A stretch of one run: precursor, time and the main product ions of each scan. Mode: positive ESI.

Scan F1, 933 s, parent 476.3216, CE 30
59.0605 = 53, 88.1123 = 100, 102.1271 = 38, 146.9334 = 34, 277.9095 = 33, 279.7583 = 39

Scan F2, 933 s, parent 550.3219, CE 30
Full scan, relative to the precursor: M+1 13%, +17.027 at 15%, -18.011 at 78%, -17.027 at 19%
59.0602 = 73, 88.1121 = 100, 232.1811 = 74

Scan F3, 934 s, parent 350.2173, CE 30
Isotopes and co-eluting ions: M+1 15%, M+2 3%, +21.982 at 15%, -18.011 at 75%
64.1353 = 83, 99.5056 = 79, 106.5834 = 77, 112.7075 = 77, 125.9925 = 81, 143.5901 = 100, 180.2830 = 83, 201.2316 = 97

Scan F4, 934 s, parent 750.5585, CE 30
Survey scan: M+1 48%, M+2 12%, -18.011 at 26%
88.1119 = 100, 89.1154 = 3, 120.9662 = 8, 164.0074 = 13, 210.1904 = 2, 235.2681 = 3, 442.6575 = 3, 609.5123 = 3, 686.3778 = 2, 707.4953 = 11

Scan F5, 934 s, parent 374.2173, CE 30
69.0697 = 35, 74.0965 = 83, 87.1016 = 30, 88.1118 = 100, 102.1277 = 51, 168.2123 = 32, 205.0836 = 34, 216.7989 = 33, 259.2135 = 37

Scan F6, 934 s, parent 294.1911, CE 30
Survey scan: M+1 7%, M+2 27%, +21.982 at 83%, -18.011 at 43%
82.0164 = 100, 83.6818 = 93, 118.0101 = 100, 175.0106 = 93

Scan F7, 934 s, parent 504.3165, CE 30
59.0605 = 24, 88.1114 = 100, 110.0563 = 19, 123.0812 = 20, 413.3650 = 19, 485.8142 = 21

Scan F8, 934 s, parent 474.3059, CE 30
55.0583 = 22, 59.0602 = 39, 88.1121 = 100, 196.7710 = 23

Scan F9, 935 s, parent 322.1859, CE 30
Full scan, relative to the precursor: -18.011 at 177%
57.4743 = 78, 61.1144 = 83, 94.0856 = 90, 102.7738 = 91, 129.0043 = 75, 294.3969 = 100

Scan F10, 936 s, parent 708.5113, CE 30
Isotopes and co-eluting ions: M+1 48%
100.0008 = 7, 439.2011 = 14, 491.9002 = 7, 495.2658 = 94, 551.3276 = 100, 552.3320 = 15, 607.3912 = 93, 608.3959 = 13, 663.4476 = 39

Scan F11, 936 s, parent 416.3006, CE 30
59.0604 = 33, 88.1120 = 100, 102.1272 = 42, 124.8744 = 24

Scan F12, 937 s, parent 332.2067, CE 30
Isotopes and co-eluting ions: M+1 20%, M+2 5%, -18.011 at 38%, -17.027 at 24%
75.1948 = 51, 82.3534 = 45, 88.1119 = 100, 116.1787 = 56, 142.2516 = 50, 161.7106 = 49, 169.0861 = 81

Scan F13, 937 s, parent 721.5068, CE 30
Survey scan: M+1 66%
131.1174 = 96, 152.9608 = 83, 283.1250 = 79, 293.0581 = 100

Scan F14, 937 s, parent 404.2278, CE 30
88.1119 = 100, 153.9919 = 16, 171.9723 = 15, 223.0984 = 21

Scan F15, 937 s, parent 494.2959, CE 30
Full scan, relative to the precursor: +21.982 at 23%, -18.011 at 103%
59.0603 = 86, 95.0853 = 79, 102.1282 = 100, 125.8922 = 79, 292.9453 = 80, 312.8089 = 96, 391.4344 = 89, 432.8114 = 90, 468.2710 = 89

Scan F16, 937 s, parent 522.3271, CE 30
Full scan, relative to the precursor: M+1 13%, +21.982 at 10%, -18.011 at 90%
88.1120 = 100, 158.8117 = 33, 181.7965 = 38, 186.9602 = 35, 332.7416 = 43

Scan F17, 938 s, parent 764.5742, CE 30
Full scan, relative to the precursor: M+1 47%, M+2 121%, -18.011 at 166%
102.1275 = 100, 126.9709 = 6, 184.0717 = 9, 207.7616 = 7, 265.2293 = 7, 292.3129 = 8

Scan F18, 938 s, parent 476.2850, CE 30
56.0583 = 33, 59.0603 = 42, 88.1120 = 100, 232.9513 = 33

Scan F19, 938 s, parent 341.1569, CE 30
74.8659 = 90, 77.9571 = 87, 87.9320 = 91, 244.5525 = 100

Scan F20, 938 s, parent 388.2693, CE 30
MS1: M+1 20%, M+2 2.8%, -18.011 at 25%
74.0965 = 13, 88.1116 = 100, 113.7275 = 12, 122.4706 = 12, 136.8140 = 12

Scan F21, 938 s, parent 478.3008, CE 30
59.0603 = 8, 84.2672 = 4, 88.1118 = 100, 97.0658 = 5, 121.3779 = 5, 176.3983 = 5, 204.3785 = 5, 219.5045 = 4

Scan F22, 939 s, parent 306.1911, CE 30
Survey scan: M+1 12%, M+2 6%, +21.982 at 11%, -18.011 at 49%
94.9940 = 90, 134.9089 = 86, 140.8575 = 100, 199.8282 = 97

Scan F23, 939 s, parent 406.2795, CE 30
59.0604 = 41, 88.1121 = 100, 114.0228 = 37, 173.9318 = 35, 192.9966 = 36, 211.1694 = 40

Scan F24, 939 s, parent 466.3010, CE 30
53.0192 = 68, 76.0064 = 59, 88.1120 = 100, 99.0443 = 70, 111.9988 = 60, 183.8632 = 59

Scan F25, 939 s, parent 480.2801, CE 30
51.0745 = 29, 59.0602 = 42, 88.1121 = 100, 97.0641 = 33

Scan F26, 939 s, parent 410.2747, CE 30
74.9523 = 80, 88.1123 = 100, 99.0428 = 99, 369.3500 = 79

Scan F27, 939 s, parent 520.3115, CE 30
88.1121 = 100, 101.8947 = 31, 102.1275 = 36, 439.6797 = 36, 441.8785 = 28

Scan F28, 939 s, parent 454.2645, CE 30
51.4868 = 40, 88.1120 = 100, 91.8543 = 36, 149.2439 = 38, 157.4108 = 34, 198.3799 = 41, 227.4302 = 42

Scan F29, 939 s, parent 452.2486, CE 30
51.0743 = 40, 89.0600 = 60, 133.0862 = 100, 239.1493 = 52, 345.1653 = 46

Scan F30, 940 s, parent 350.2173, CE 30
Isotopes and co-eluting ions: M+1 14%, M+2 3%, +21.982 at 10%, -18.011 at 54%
59.0745 = 100, 96.9373 = 79, 181.0117 = 85, 291.9531 = 99

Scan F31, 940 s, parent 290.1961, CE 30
169.0864 = 100, 187.9775 = 39, 227.1311 = 50

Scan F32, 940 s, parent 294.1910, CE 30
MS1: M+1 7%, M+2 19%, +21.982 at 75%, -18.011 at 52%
54.5146 = 80, 65.7322 = 100, 110.4289 = 81, 275.5617 = 95

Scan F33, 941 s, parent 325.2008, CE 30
52.2478 = 82, 59.8557 = 83, 61.3831 = 86, 65.6611 = 91, 72.3471 = 100, 76.2389 = 84, 79.0035 = 94, 96.6037 = 93, 253.3350 = 81, 309.1462 = 92

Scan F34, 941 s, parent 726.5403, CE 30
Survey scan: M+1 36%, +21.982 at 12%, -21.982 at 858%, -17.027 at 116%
85.1009 = 49, 89.0634 = 36, 164.0080 = 59, 164.8819 = 38, 226.9180 = 41, 563.5396 = 61, 683.4971 = 100, 726.5459 = 55

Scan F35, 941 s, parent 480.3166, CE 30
60.1820 = 22, 76.4835 = 19, 85.2520 = 20, 88.1121 = 100, 172.4846 = 23, 174.0561 = 22, 181.6913 = 23, 194.3755 = 21, 274.9385 = 27

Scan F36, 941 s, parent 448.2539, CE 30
54.2297 = 11, 59.0602 = 13, 72.5257 = 13, 87.0926 = 10, 88.1119 = 100, 94.7622 = 11

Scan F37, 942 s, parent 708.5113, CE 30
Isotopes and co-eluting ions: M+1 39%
334.3116 = 7, 401.4825 = 8, 409.1014 = 7, 439.2059 = 15, 495.2655 = 94, 496.2734 = 11, 551.3276 = 100, 552.3328 = 9, 607.3901 = 88, 663.4566 = 38

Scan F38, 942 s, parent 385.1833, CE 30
74.0962 = 33, 88.1120 = 46, 97.0646 = 97, 109.0650 = 100, 135.1704 = 34, 236.2014 = 33

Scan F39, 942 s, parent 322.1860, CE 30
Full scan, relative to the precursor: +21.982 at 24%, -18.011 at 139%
51.7325 = 100, 70.6232 = 92, 71.2954 = 80, 85.3439 = 90, 128.5907 = 100, 194.7048 = 85

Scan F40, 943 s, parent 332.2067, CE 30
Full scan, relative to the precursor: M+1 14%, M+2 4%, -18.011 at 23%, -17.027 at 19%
68.1629 = 38, 88.1119 = 100, 151.8522 = 41, 168.3867 = 40, 174.9003 = 43, 280.5806 = 40

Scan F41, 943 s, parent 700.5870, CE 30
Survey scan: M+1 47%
94.2318 = 70, 120.5732 = 65, 127.8103 = 65, 140.1669 = 100, 167.3350 = 71, 218.7948 = 61, 220.0947 = 69, 349.6196 = 65

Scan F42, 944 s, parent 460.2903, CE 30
59.0604 = 39, 65.0828 = 27, 88.1121 = 80, 102.1276 = 56, 119.0855 = 100, 159.0658 = 71, 383.3180 = 53

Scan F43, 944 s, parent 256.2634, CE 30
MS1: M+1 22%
99.0451 = 14, 151.0041 = 11, 194.0116 = 12, 256.2638 = 100

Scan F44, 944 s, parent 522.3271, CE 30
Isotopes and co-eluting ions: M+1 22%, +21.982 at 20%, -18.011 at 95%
88.1119 = 100, 99.0433 = 31, 115.9926 = 35, 330.0890 = 28, 353.8947 = 27

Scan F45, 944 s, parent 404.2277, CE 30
56.0631 = 29, 59.0604 = 26, 87.8774 = 25, 88.1119 = 100

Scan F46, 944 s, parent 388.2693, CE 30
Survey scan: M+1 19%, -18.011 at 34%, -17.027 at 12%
56.8657 = 12, 60.5068 = 12, 64.5660 = 12, 77.4364 = 15, 85.1512 = 14, 88.1121 = 100, 185.3587 = 12

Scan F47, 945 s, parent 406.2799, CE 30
88.1122 = 100, 102.1271 = 48, 209.7754 = 46, 241.8937 = 49

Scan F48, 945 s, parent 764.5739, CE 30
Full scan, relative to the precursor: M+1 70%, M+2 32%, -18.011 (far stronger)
84.0536 = 5, 89.1154 = 5, 102.1275 = 100, 184.0738 = 6, 352.8811 = 5, 406.8081 = 4, 599.1694 = 5

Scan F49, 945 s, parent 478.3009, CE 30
53.0258 = 4, 59.0606 = 5, 88.1119 = 100, 426.8072 = 5

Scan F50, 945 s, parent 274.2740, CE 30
111.0803 = 14, 113.0597 = 20, 158.8690 = 11, 211.1336 = 14, 239.1275 = 12, 274.2736 = 100

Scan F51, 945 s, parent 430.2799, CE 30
59.0605 = 28, 88.1119 = 100, 102.1277 = 30, 157.0228 = 21

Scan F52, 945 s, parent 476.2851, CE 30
59.0601 = 49, 81.1523 = 35, 88.1120 = 100, 92.3573 = 33, 149.9540 = 31, 179.5384 = 32

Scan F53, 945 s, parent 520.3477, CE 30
88.1121 = 100, 89.1098 = 31, 101.0593 = 32, 139.1189 = 27, 320.2905 = 31, 332.0626 = 31

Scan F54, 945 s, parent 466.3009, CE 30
73.3581 = 90, 90.8889 = 91, 106.3140 = 100, 315.4132 = 89

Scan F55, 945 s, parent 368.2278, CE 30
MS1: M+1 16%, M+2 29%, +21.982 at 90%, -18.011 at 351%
54.2019 = 100, 104.3613 = 100

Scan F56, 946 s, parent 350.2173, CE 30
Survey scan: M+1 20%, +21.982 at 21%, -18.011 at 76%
54.7462 = 75, 63.8330 = 80, 64.4205 = 80, 69.6971 = 78, 99.0439 = 100, 133.2096 = 74

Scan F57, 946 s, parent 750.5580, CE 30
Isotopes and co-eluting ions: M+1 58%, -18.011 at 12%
88.1119 = 100, 105.9966 = 2, 125.0263 = 2, 210.7510 = 3

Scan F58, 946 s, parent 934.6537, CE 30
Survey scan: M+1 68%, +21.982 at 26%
121.1012 = 16, 123.1172 = 10, 174.0545 = 49, 248.1272 = 100, 307.3012 = 18, 821.3149 = 10

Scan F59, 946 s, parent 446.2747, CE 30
59.0600 = 44, 88.1121 = 100, 93.0282 = 29, 102.1277 = 38, 229.8701 = 28, 272.8681 = 32

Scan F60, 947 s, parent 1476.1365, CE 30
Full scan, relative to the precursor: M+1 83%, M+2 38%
308.2956 = 2, 589.5550 = 88, 590.5578 = 8, 605.5500 = 100, 606.5565 = 9, 922.0600 = 2, 1371.0947 = 2

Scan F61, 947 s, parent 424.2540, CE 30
126.9674 = 58, 133.0856 = 97, 238.1232 = 66, 239.1506 = 100

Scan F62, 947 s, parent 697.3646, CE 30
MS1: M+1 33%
140.8309 = 52, 221.0073 = 58, 311.2939 = 100, 317.3681 = 53, 475.0233 = 58

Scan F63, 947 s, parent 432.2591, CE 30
59.0602 = 37, 88.1120 = 100, 99.0438 = 21, 102.1284 = 22

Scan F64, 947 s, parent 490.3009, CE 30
58.9021 = 28, 59.0604 = 35, 88.1120 = 100, 132.0775 = 30, 184.2039 = 26, 270.1593 = 31, 363.7528 = 31

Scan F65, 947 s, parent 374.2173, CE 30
83.9001 = 30, 88.1120 = 100, 102.1272 = 32, 105.0637 = 30, 123.0801 = 36, 331.8169 = 33, 356.1366 = 35

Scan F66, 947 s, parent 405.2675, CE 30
59.0604 = 100, 65.0231 = 26, 66.0282 = 29, 88.1118 = 37, 175.9983 = 31, 195.1613 = 28, 388.3875 = 29

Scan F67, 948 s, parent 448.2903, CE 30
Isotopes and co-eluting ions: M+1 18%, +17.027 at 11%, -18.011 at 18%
59.0603 = 27, 88.1121 = 100, 97.0647 = 17, 199.0147 = 14

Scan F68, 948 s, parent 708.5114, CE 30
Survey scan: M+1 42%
320.3309 = 6, 439.2007 = 10, 495.2646 = 91, 551.3274 = 100, 552.3306 = 11, 607.3897 = 81, 608.3914 = 9, 663.4556 = 30

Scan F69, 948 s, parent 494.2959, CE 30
54.9441 = 51, 59.0605 = 82, 60.0669 = 36, 88.1118 = 61, 102.1272 = 52, 140.9707 = 38, 168.8019 = 43, 210.2212 = 42, 216.9075 = 39, 311.2961 = 100

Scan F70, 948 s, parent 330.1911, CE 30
88.1118 = 100, 176.9584 = 46, 241.0823 = 44, 246.9625 = 39, 287.7690 = 45

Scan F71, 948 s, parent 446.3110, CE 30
59.0603 = 56, 88.1122 = 100, 102.1276 = 45, 218.4495 = 22

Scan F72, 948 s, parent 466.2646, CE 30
54.6415 = 94, 70.2768 = 94, 160.9484 = 98, 355.4891 = 100

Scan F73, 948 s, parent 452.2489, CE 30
133.0862 = 100, 308.0412 = 62

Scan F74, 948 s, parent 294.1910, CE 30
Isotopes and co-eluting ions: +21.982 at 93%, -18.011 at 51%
56.3853 = 92, 61.9200 = 100, 99.8985 = 90, 260.0343 = 99

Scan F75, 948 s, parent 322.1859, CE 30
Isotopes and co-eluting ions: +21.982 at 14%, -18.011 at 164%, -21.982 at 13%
99.2630 = 88, 123.7277 = 86, 165.6031 = 89, 222.0604 = 100, 299.6128 = 94

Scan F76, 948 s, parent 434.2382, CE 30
59.0604 = 86, 74.0965 = 69, 88.1117 = 100, 97.0647 = 65, 160.9287 = 45, 432.2906 = 43

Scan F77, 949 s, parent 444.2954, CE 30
59.0600 = 35, 88.1121 = 100, 102.1272 = 30, 140.9868 = 29, 198.0831 = 32, 210.1001 = 31, 231.0181 = 30, 237.9995 = 27, 410.9547 = 31

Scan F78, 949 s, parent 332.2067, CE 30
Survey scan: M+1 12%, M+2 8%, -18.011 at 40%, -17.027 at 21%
72.9524 = 57, 78.0650 = 63, 88.1120 = 100, 109.0665 = 60, 137.1740 = 61, 176.0877 = 61, 188.2340 = 60, 282.0482 = 59, 284.1223 = 64

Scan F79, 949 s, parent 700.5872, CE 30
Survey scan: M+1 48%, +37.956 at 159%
115.0918 = 98, 141.1280 = 100, 360.0810 = 91, 373.0672 = 98

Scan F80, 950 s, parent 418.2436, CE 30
59.0603 = 60, 70.0824 = 34, 88.1119 = 100, 102.1276 = 54, 231.1525 = 43

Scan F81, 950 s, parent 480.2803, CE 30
58.0814 = 47, 59.0548 = 45, 59.0603 = 48, 60.0316 = 41, 88.1120 = 100, 97.0645 = 46

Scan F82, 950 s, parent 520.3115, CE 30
59.0605 = 47, 88.1119 = 100, 102.1273 = 53, 360.1756 = 39, 394.7856 = 36

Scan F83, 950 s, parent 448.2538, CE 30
50.4152 = 11, 56.2818 = 10, 58.5974 = 14, 59.0603 = 16, 77.5682 = 19, 83.9510 = 11, 87.3402 = 13, 88.1118 = 100, 138.5549 = 12

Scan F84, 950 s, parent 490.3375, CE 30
59.0603 = 38, 79.5748 = 21, 88.1120 = 100, 108.6286 = 26, 436.8556 = 27

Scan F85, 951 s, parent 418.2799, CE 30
59.0603 = 49, 69.0826 = 25, 82.2300 = 28, 88.1120 = 100, 227.3512 = 27

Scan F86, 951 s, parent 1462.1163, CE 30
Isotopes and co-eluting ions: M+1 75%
164.0533 = 6, 260.9525 = 7, 339.2884 = 40, 340.2926 = 18, 373.9992 = 7, 605.5497 = 100, 606.5529 = 68, 646.5643 = 6, 739.9199 = 7

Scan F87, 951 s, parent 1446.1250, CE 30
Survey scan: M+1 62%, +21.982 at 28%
339.2897 = 34, 422.1436 = 20, 551.5374 = 24, 589.5531 = 100

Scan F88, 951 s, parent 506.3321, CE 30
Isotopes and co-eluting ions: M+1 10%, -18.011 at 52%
58.2696 = 24, 58.7852 = 24, 59.0605 = 27, 88.1120 = 100, 213.3358 = 20

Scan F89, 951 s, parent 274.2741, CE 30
93.0450 = 14, 113.0596 = 26, 239.1282 = 27, 274.2729 = 100

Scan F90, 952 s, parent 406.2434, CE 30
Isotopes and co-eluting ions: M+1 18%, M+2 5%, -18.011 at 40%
59.0603 = 63, 67.0249 = 65, 88.1119 = 100, 174.9807 = 62, 175.1189 = 56

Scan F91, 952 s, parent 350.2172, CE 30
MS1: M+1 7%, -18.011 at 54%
76.9261 = 98, 80.9617 = 99, 202.0576 = 100, 241.8210 = 98

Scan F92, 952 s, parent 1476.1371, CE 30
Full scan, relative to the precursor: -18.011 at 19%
184.0733 = 51, 421.9728 = 35, 440.0885 = 35, 589.5541 = 98, 590.5668 = 81, 605.5533 = 100, 606.5533 = 61

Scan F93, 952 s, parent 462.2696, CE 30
67.0347 = 39, 88.1120 = 100, 102.1278 = 43, 335.6806 = 46

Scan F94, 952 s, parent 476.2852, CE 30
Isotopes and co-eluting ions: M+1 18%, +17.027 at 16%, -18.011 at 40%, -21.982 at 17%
54.8911 = 57, 59.0605 = 100, 88.1118 = 92, 102.1278 = 79, 297.3583 = 58, 331.9456 = 62

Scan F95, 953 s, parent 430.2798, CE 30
56.9514 = 25, 70.4961 = 28, 88.1119 = 100, 169.0028 = 26, 175.5601 = 25

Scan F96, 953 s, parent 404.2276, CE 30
59.0603 = 50, 88.1116 = 100, 101.1010 = 44, 148.1012 = 45, 155.8444 = 44

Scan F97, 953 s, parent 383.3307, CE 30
130.0158 = 16, 131.8724 = 16, 288.3498 = 16, 325.9163 = 22, 383.3297 = 100

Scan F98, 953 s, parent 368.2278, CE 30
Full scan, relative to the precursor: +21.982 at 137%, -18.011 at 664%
66.1542 = 79, 80.5985 = 86, 105.4941 = 100, 163.2128 = 96, 164.7410 = 88, 175.2102 = 92, 184.7639 = 79, 201.5046 = 82

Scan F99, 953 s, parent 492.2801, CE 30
58.3996 = 15, 59.0605 = 26, 88.1120 = 35, 97.5356 = 14, 102.1276 = 100, 209.5786 = 14, 211.3335 = 16, 249.3990 = 15

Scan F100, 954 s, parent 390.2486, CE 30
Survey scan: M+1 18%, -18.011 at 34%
71.0854 = 14, 88.1121 = 19, 111.0703 = 9, 149.0232 = 100

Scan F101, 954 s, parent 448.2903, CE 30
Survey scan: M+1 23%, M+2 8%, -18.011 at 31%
59.0603 = 18, 69.8890 = 16, 88.1116 = 100, 278.7321 = 17

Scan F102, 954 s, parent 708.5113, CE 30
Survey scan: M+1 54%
105.0646 = 8, 325.2989 = 8, 439.2003 = 13, 495.2674 = 95, 496.2666 = 13, 551.3275 = 100, 552.3337 = 14, 607.3918 = 71, 663.4539 = 31, 679.9733 = 8

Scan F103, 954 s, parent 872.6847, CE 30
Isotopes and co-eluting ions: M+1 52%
184.0731 = 100, 423.1910 = 1, 613.4001 = 1, 814.6376 = 8

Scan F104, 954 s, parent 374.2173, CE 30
59.0602 = 57, 74.0961 = 57, 88.1119 = 100, 133.8655 = 43, 153.0898 = 40

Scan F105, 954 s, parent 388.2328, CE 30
56.2478 = 17, 60.4305 = 16, 66.0850 = 14, 76.9117 = 16, 88.1119 = 100, 130.5343 = 17, 145.2444 = 15

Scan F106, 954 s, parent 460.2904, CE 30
59.0605 = 62, 60.0284 = 38, 88.1121 = 89, 102.1275 = 37, 119.0854 = 47, 159.0650 = 100, 346.2613 = 32, 383.3150 = 39

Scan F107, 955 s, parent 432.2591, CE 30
62.0646 = 24, 87.9370 = 23, 88.1120 = 100, 132.8925 = 27, 238.9156 = 27

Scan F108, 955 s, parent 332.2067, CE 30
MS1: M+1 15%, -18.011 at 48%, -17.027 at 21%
78.0937 = 70, 88.1120 = 100, 256.2256 = 66, 293.7829 = 80

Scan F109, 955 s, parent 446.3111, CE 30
59.0604 = 30, 88.1055 = 26, 88.1120 = 100, 102.1276 = 38, 278.1252 = 25, 370.7923 = 33

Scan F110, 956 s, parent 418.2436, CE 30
59.9550 = 42, 74.0963 = 48, 88.1120 = 100, 146.1210 = 47

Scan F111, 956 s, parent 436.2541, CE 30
71.0853 = 14, 74.8729 = 7, 149.0231 = 100, 167.0342 = 19, 184.0737 = 8, 267.8406 = 7

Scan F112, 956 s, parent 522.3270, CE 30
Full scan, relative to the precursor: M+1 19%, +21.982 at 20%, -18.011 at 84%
71.0144 = 97, 235.1609 = 83, 243.8974 = 86, 419.1145 = 100, 419.1861 = 93

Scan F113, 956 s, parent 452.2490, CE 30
89.0596 = 100, 127.8307 = 54, 133.0856 = 86, 168.0913 = 57, 216.7755 = 54, 239.1497 = 60, 275.9334 = 49

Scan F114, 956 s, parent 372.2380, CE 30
53.8780 = 17, 53.9357 = 18, 62.6635 = 18, 66.5003 = 17, 74.3560 = 18, 88.1121 = 100, 99.1667 = 18, 99.3542 = 19, 349.2554 = 17

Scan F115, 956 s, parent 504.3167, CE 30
76.9597 = 41, 88.1119 = 100, 102.1273 = 42, 144.9411 = 39, 165.9010 = 46, 218.2250 = 39

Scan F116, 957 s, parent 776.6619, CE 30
86.0963 = 4, 124.9998 = 2, 164.0083 = 1, 184.0732 = 100, 185.0766 = 19, 186.0776 = 11, 187.0791 = 2

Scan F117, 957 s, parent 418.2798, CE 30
59.0603 = 49, 70.0771 = 29, 88.1119 = 100, 206.8361 = 31

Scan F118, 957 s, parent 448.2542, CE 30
59.0603 = 32, 60.5153 = 15, 86.8716 = 15, 88.1117 = 100

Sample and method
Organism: Caenorhabditis elegans
MS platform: Thermo Orbitrap ID-X Tribrid
Study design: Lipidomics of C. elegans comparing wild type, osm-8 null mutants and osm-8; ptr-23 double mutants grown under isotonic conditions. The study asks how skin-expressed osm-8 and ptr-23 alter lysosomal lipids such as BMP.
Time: day 1 adult
Genotype: osm-8(dr170) mutant
Material: whole worms (day 1 adults)
Method: positive mode lipidomics, C18
Medium: NGM plates with OP50, 51 mM NaCl
Title: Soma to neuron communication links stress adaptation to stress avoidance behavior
